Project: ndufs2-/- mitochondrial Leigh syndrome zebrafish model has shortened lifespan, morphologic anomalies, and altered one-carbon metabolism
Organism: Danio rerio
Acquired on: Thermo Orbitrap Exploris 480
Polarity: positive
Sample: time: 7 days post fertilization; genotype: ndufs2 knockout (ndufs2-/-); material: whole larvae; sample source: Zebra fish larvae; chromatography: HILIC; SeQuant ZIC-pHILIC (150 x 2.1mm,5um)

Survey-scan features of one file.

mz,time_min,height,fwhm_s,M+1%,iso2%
811.606,2.41,1.2e6,53,-,-
88.062,2.41,4.0e5,11,-,-
302.306,2.41,3.3e5,84,-,-
147.077,2.41,3.0e5,37,-,-
761.567,2.41,2.6e5,37,-,-
761.571,2.41,2.0e5,14,-,-
167.093,2.41,1.8e5,47,-,-
791.627,2.41,1.7e5,87,-,-
88.174,2.41,1.5e5,54,-,-
1017.659,2.41,1.4e5,31,-,-
482.406,2.41,1.4e5,103,-,-
761.619,2.41,1.3e5,7,-,-
812.674,2.41,1.3e5,96,-,-
802.633,2.41,1.2e5,23,-,-
800.581,2.41,1.2e5,14,-,-
846.542,2.41,1.1e5,23,-,-
192.123,2.41,1.1e5,17,-,-
839.637,2.41,1.1e5,13,-,-
703.548,2.41,1.1e5,30,-,-
214.253,2.41,1.1e5,66,-,-
692.524,2.41,1.0e5,23,-,-
806.596,2.43,2.0e5,27,-,-
765.564,2.43,1.6e5,47,-,-
245.187,2.43,1.4e5,43,-,-
238.142,2.46,2.6e5,73,-,-
86.060,2.46,2.4e5,136,-,-
275.278,2.46,1.1e5,9,-,-
168.066,2.48,6.5e5,31,-,-
806.606,2.48,1.6e5,17,-,-
120.102,2.48,1.1e5,33,-,-
873.646,2.48,9.1e4,11,-,-
924.803,2.50,1.1e5,17,-,-
115.063,2.50,8.9e4,6,-,-
263.140,2.53,1.4e5,56,-,-
132.066,2.55,9.2e5,271,-,-
194.154,2.55,9.0e4,10,-,-
155.155,2.58,9.1e4,7,-,-
150.055,2.60,3.5e5,33,-,-
106.050,2.60,2.0e5,159,-,-
143.082,2.60,1.5e5,113,-,-
